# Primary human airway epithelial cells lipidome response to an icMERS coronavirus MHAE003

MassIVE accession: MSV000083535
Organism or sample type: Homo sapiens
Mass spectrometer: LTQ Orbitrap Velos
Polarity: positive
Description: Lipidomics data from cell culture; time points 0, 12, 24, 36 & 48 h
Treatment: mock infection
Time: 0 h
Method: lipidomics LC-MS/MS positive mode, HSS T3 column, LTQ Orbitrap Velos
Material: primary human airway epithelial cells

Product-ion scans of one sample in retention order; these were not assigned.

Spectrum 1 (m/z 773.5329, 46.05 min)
m/z (Th)	98.984	104.107	184.073	185.077	246.219	282.042	337.272	339.289	350.184	394.981	416.187	439.224	444.217	474.469	475.261	478.035	624.409	648.095	648.730	654.414	711.854	714.436
norm. int.	5	13	100	10	4	5	10	8	4	4	58	4	7	5	11	4	9	4	4	25	4	4

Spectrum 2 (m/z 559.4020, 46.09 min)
m/z (Th)	140.149	446.525	457.530	485.401	499.490	501.532	502.721	503.553	512.372	514.525	523.530	540.575	541.510	542.487
norm. int.	2	3	3	3	2	14	100	24	2	6	4	15	96	10

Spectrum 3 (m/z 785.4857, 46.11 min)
m/z (Th)	95.086	109.101	169.085	184.073	185.077	251.046	307.109	363.172	419.234
norm. int.	3	3	2	36	4	6	33	100	18

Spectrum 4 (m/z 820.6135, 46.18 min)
m/z (Th)	227.160	255.187	515.425	803.066	803.705
norm. int.	74	100	2	8	32

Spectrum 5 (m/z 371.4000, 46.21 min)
m/z (Th)	116.968	159.015	171.113	192.898	195.036	268.950	301.330	310.997	315.308	329.007	353.043
norm. int.	14	2	3	2	100	7	3	9	4	10	4

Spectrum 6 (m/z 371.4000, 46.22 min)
m/z (Th)	129.029	146.971	171.217	195.032	203.150	237.141	241.179	245.245	259.233	282.289	295.021	300.343	311.296	313.144	315.342	329.027	329.965	352.655	353.257	354.214	355.126	371.398
norm. int.	10	15	11	33	17	6	15	13	57	5	18	14	8	5	58	100	5	8	59	16	92	29

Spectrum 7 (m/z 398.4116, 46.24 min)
m/z (Th)	95.010	97.101	102.091	132.007	194.938	211.790	234.138	268.301	271.984	282.316	285.160	286.164	300.326	322.270	338.343	338.375	341.226	342.227	350.377	368.389	380.388
norm. int.	3	6	9	3	4	4	4	7	3	8	7	12	13	4	7	6	6	43	13	100	84

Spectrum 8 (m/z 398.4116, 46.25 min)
m/z (Th)	255.180	299.291	300.336	341.326	342.279	343.202	353.415	363.446	366.370	368.442	369.179	370.241	380.429	381.390
norm. int.	4	11	13	20	48	3	15	4	6	44	3	6	100	34

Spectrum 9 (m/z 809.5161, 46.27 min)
m/z (Th)	184.147	227.192	479.415	497.379	623.627	624.680	667.721	668.657	677.656	679.571	705.475	707.709	724.655	735.653	749.675	750.664	751.714	775.771	777.812	791.686	792.666	800.758
norm. int.	25	11	22	13	18	70	14	100	13	15	13	14	47	21	18	17	31	36	14	91	29	29

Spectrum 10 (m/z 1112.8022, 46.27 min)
m/z (Th)	99.044	111.044	155.070	227.200	255.232	283.263
norm. int.	2	2	3	98	43	100

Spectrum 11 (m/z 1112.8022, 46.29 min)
m/z (Th)	227.204	255.205	283.251	284.069	327.287	543.488	869.816	1095.297	1095.972
norm. int.	16	26	100	2	2	2	2	5	17

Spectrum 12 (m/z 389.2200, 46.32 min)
m/z (Th)	107.078	123.088	135.090	137.181	149.087	151.126	161.169	163.206	175.145	189.211	193.211	203.169	217.230	231.224	259.308	277.221	287.305	319.393	333.178	370.408	371.394	372.368
norm. int.	3	5	23	3	22	3	4	4	7	6	3	18	5	4	3	5	3	4	100	3	46	5

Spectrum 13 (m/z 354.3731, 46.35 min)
m/z (Th)	99.134	103.107	175.104	175.838	267.145	296.356	319.385	337.396
norm. int.	5	100	58	2	6	4	2	33

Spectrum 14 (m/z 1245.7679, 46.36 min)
m/z (Th)	556.568	575.434	718.770	782.865	787.860	932.862	1029.884	1042.872	1079.832	1083.875	1086.127	1088.032	1092.033	1107.120	1115.983	1131.935	1134.105	1202.288	1205.071	1211.032	1220.553	1227.355
norm. int.	28	23	39	30	21	27	24	36	31	27	26	100	30	22	17	82	38	37	32	17	36	30

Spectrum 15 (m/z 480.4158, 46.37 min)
m/z (Th)	140.179	424.420	433.517	434.470	461.499	462.495	463.463
norm. int.	6	2	100	7	5	11	4

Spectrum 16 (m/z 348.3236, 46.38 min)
m/z (Th)	133.142	151.170	165.208	180.221	209.182	210.137	218.076	222.122	264.327	267.244	269.068	278.264	285.123	288.281	290.253	303.171	306.177	312.702	316.274	320.343	330.376	331.300
norm. int.	5	7	7	5	7	8	7	12	12	8	5	10	6	14	11	8	6	19	6	14	100	50

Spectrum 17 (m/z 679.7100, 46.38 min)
m/z (Th)	184.073	185.077	186.078	187.081	340.358
norm. int.	100	24	14	4	2

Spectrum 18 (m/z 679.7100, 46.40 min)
m/z (Th)	184.066	184.997	186.040	187.074	340.397	341.145	556.568	557.544	605.644	619.736	621.616	622.698	623.507	631.640	661.774	662.672
norm. int.	57	16	10	3	100	3	2	5	2	2	4	2	10	5	15	8

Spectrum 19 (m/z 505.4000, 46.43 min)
m/z (Th)	235.225	237.255	299.315	377.418	379.353	392.465	393.310	403.469	405.474	421.356	431.345	441.527	445.458	447.416	448.369	449.354	459.553	469.493	473.423	487.484	488.471	496.997
norm. int.	2	3	3	5	2	3	3	2	3	3	5	2	7	10	10	46	6	10	3	100	7	3

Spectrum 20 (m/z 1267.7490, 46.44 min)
m/z (Th)	730.377	902.783	903.759	1064.849	1065.782
norm. int.	12	100	27	73	29

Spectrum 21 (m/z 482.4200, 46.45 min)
m/z (Th)	123.117	140.143	212.237	226.217	296.331	310.310	418.425	433.414	434.419	435.422	464.485	482.425
norm. int.	3	3	2	2	3	3	6	3	100	18	4	15

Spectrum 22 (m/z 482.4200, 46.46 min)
m/z (Th)	123.101	165.164	419.445	434.509	435.524	437.474	447.482	464.686	465.485	466.098
norm. int.	3	2	4	25	7	4	5	21	100	4

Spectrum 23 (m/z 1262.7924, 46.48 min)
m/z (Th)	295.267	473.462	585.265	638.729	669.115	670.507	671.651	716.279	776.756	777.468	837.694	895.774	954.026	977.796	1052.773	1125.053	1151.141	1189.047	1206.247	1219.252	1242.175	1244.824
norm. int.	39	20	59	32	100	46	39	19	30	27	59	21	37	27	27	20	31	51	59	88	41	23

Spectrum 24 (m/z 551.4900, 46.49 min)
m/z (Th)	219.272	220.281	238.263	239.228	240.268	265.240	266.262	267.258	295.356	312.339	313.312	314.296	315.284	419.436	475.430	491.501	493.477	495.359	506.561	532.615	533.563	534.537
norm. int.	3	4	11	9	3	6	6	7	4	5	68	100	43	4	4	14	5	20	4	12	34	11

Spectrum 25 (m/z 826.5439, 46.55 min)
m/z (Th)	184.052	200.215	285.305	470.341	573.885	601.665	641.699	672.844	685.616	686.771	696.849	714.845	722.806	739.677	752.677	767.769	768.783	790.808	792.028	792.842	808.673	809.532
norm. int.	70	7	8	10	6	6	11	6	7	10	5	12	6	18	7	10	17	14	8	21	100	16

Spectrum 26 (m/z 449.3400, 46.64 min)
m/z (Th)	109.050	123.089	137.056	141.148	142.083	151.087	165.112	179.169	193.238	291.265	305.346	307.216	308.259	309.284	323.359	337.299	391.455	393.320	403.471	407.488	413.456	431.467
norm. int.	8	11	5	6	4	6	6	4	4	5	3	4	3	8	5	4	31	6	3	7	11	100

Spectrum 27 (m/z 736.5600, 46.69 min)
m/z (Th)	390.413	549.683	550.609	551.619	552.376	677.549	678.645	691.637	693.039	693.682	718.654	719.731
norm. int.	4	18	23	100	3	3	19	2	2	2	8	3

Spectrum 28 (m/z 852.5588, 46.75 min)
m/z (Th)	287.180	305.121	394.293	564.546	568.684	573.529	591.529	667.891	682.971	697.723	698.794	723.467	739.768	740.909	749.396	765.831	776.919	792.827	793.709	794.753	817.878	834.772
norm. int.	30	29	28	28	33	23	38	51	33	35	24	30	43	32	19	37	38	34	30	24	22	100

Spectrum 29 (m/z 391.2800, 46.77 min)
m/z (Th)	109.148	113.066	123.125	135.126	137.153	149.010	151.144	165.181	166.994	204.232	205.186	251.120	261.143	265.300	279.148	293.323	307.281	333.408	335.241	349.338	373.405
norm. int.	2	31	3	3	2	89	2	3	19	2	3	4	17	2	100	3	5	4	23	2	23

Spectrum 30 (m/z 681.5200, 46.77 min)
m/z (Th)	184.073	185.077	186.078	187.081
norm. int.	100	38	31	5

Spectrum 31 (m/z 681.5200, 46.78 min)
m/z (Th)	184.032	185.034	186.021	187.004	569.537	625.577	663.634
norm. int.	100	46	32	5	3	3	4

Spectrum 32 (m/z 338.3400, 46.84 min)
m/z (Th)	95.121	96.035	97.115	100.086	107.145	123.128	137.134	139.165	153.154	159.181	166.190	173.188	180.228	213.143	247.305	264.294	265.315	278.267	280.353	296.371	320.195	321.347
norm. int.	9	9	15	100	7	18	14	5	9	8	8	6	7	8	9	20	8	8	71	14	63	58

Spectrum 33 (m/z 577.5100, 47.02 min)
m/z (Th)	237.217	238.185	239.196	263.247	265.256	266.232	319.280	320.283	339.321	340.332	341.294	351.325	352.336	421.444	422.473	423.434	463.498	464.465	465.458	502.524	559.621	561.598
norm. int.	10	9	7	5	9	9	6	8	57	93	28	11	18	12	40	8	31	100	24	5	12	9

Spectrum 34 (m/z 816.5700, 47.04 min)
m/z (Th)	184.070	321.911	461.321	463.266	487.524	599.625	615.682	631.737	634.552	675.699	700.796	704.711	729.611	756.667	758.657	759.874	780.747	781.829	782.743	784.628	798.697	799.760
norm. int.	9	7	23	26	5	3	4	15	6	8	6	11	5	8	5	3	13	4	20	7	100	16

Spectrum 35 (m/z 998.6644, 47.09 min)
m/z (Th)	283.289	512.589	627.571	673.666	674.612	812.747	836.756	840.995	879.677	886.049	886.909	938.993	963.740	964.801	980.719	981.327	982.028
norm. int.	5	100	7	2	23	8	33	3	7	4	11	4	5	2	10	5	3

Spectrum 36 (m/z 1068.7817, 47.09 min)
m/z (Th)	99.044	111.044	133.086	155.070	227.201	255.232	283.263
norm. int.	3	3	2	3	93	94	100

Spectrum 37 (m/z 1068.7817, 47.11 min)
m/z (Th)	227.186	255.212	283.261	284.108	359.349	387.430	515.560	587.538	1051.905
norm. int.	35	55	100	2	2	3	2	2	13

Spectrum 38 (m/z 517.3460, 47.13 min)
m/z (Th)	247.085	384.450	385.465	386.452	394.402	395.423	405.255	419.190	459.434	461.337	475.266	481.521	498.500	499.463	500.389
norm. int.	3	4	11	5	4	2	4	7	2	15	100	2	4	21	3

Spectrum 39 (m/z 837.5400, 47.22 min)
m/z (Th)	287.074	454.504	473.240	475.358	481.300	483.365	498.316	499.364	501.432	513.553	548.402	575.642	576.639	577.680	652.613	725.656	777.765	778.763	779.700	803.780	819.657	820.703
norm. int.	13	17	15	58	37	12	11	47	18	34	51	17	12	15	14	36	23	17	35	19	100	14

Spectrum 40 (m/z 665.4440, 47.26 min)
m/z (Th)	347.413	348.305	365.355	471.516	541.599	553.533	567.481	589.672	591.687	601.828	602.701	605.650	606.835	607.519	608.571	609.522	620.521	629.723	630.721	646.737	647.648	648.716
norm. int.	19	6	7	5	16	9	6	5	6	5	5	11	4	90	16	100	9	5	7	19	35	12

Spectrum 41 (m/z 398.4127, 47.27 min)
m/z (Th)	97.101	111.117	213.055	282.316	284.331	298.312	300.326	310.310	324.362	338.378	350.377	352.358	354.374	356.389	368.389	380.388
norm. int.	2	2	3	48	6	4	9	6	28	8	6	3	9	23	45	100

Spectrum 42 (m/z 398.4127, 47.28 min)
m/z (Th)	282.334	284.331	363.325	368.418	380.443	381.349
norm. int.	49	5	2	13	100	10

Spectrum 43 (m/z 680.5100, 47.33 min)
m/z (Th)	184.073	185.077	186.078
norm. int.	100	28	13

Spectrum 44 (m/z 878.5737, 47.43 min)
m/z (Th)	97.043	106.907	161.821	171.064	171.864	182.149	184.073	237.016	281.760	286.990	305.001	335.157	406.147	468.845	559.020	572.755	637.381
norm. int.	4	4	3	3	4	4	10	4	3	100	8	4	4	4	4	4	3

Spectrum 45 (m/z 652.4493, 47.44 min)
m/z (Th)	184.073	386.173	495.265	551.328	552.335	607.390
norm. int.	5	5	71	100	2	43

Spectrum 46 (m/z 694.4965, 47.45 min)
m/z (Th)	100.112	181.910	184.073	202.924	204.864	227.201	495.264	507.332	515.704	540.276	551.330	576.021	607.392
norm. int.	7	3	100	3	3	7	16	4	3	4	29	3	16

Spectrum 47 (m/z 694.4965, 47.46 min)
m/z (Th)	184.125	553.591	579.843	582.668	589.524	607.449	613.689	618.756	631.738	633.836	634.764	636.031	636.747	637.645	638.531	648.939	649.646	659.725	662.661	675.784	676.668	677.692
norm. int.	10	3	4	3	5	100	4	3	9	3	4	4	10	5	13	3	6	4	3	12	27	9

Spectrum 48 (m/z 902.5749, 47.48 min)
m/z (Th)	227.226	287.072	309.216	570.531	642.683	648.664	660.651	694.629	717.959	763.672	789.773	790.891	804.791	817.637	840.360	842.856	844.881	868.908	883.727	884.893	885.680	894.322
norm. int.	18	20	9	5	5	5	4	7	11	7	13	13	5	100	6	12	10	8	11	21	7	6

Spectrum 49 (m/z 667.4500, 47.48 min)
m/z (Th)	311.295	354.373	377.115	453.145	509.208	535.470	555.250	565.270	593.512	607.526	609.395	611.312	621.333
norm. int.	2	2	3	2	38	2	12	64	4	7	3	9	100

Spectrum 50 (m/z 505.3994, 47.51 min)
m/z (Th)	179.209	195.185	255.220	363.321	365.386	418.360	419.275	431.443	435.347	445.478	447.445	448.471	449.374	459.507	460.538	461.790	469.502	473.540	477.411	487.481	488.194
norm. int.	2	3	4	3	2	2	3	3	2	7	5	4	43	8	3	2	8	2	4	100	6

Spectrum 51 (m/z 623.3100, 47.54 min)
m/z (Th)	249.292	267.286	322.040	511.368	563.748	565.422	566.697	567.449	577.712	604.694	606.223
norm. int.	3	43	26	4	3	3	2	15	2	10	100

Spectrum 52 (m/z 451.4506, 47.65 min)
m/z (Th)	97.120	109.097	111.095	123.056	125.154	137.095	139.160	151.131	165.150	179.206	193.219	207.234	233.271	249.301	309.358	335.355	391.441	395.470	407.475	432.488	433.509	434.486
norm. int.	4	8	6	8	7	6	4	14	7	5	12	5	3	3	4	3	5	7	5	6	100	7

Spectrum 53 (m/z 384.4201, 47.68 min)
m/z (Th)	113.093	337.317	352.432	366.450	367.350
norm. int.	2	2	6	100	5

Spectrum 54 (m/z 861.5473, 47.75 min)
m/z (Th)	366.056	479.327	497.308	501.283	507.498	579.430	581.443	595.584	599.594	600.745	601.618	603.529	619.625	676.681	749.070	749.836	776.814	785.676	801.893	825.746	843.646	844.778
norm. int.	8	9	45	12	9	16	9	7	15	19	100	8	8	9	7	13	11	15	11	7	91	22

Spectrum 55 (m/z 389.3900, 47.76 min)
m/z (Th)	107.041	109.137	121.021	123.098	135.021	137.160	149.070	151.072	175.089	179.091	189.070	203.185	217.209	231.256	235.233	245.190	247.254	275.305	305.281	314.330	371.329	372.371
norm. int.	10	8	10	19	71	6	74	17	38	9	11	70	9	7	5	17	9	5	6	32	100	9

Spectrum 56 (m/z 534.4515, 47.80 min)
m/z (Th)	422.440	446.489	447.330	471.444	474.540	475.537	476.449	477.818	479.104	488.660	489.439	490.278	499.498	506.654	515.578	516.556	517.432
norm. int.	2	3	7	2	4	2	8	6	25	4	3	2	5	3	11	100	19

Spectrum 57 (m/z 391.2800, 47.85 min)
m/z (Th)	71.065	109.119	113.053	137.137	138.025	139.072	148.991	163.164	166.969	191.063	205.236	223.158	247.204	251.130	261.126	279.155	289.236	307.233	335.315	372.430	373.350
norm. int.	12	2	30	4	2	2	97	3	20	5	3	2	3	4	17	100	3	3	3	4	29

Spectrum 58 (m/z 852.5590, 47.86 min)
m/z (Th)	184.115	406.393	496.318	575.475	614.799	667.654	679.392	711.703	740.632	750.614	758.912	765.450	778.350	792.838	793.674	794.698	807.827	810.516	818.792	821.077	834.617	835.540
norm. int.	31	13	15	23	14	13	13	11	26	18	12	12	15	22	13	32	10	10	12	19	100	22

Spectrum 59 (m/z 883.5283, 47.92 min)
m/z (Th)	265.044	283.032	283.801	601.601	622.596	623.626	624.416	641.635
norm. int.	2	77	3	37	2	100	2	5

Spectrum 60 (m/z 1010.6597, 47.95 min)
m/z (Th)	310.262	473.430	506.555	672.788	680.377	803.083	807.685	830.470	848.943	860.872	868.773	871.610	884.688	897.900	898.946	951.012	952.928	971.800	985.865	992.774	993.605	1001.820
norm. int.	7	8	64	7	10	7	7	12	20	7	7	10	7	7	14	7	8	7	10	100	16	7
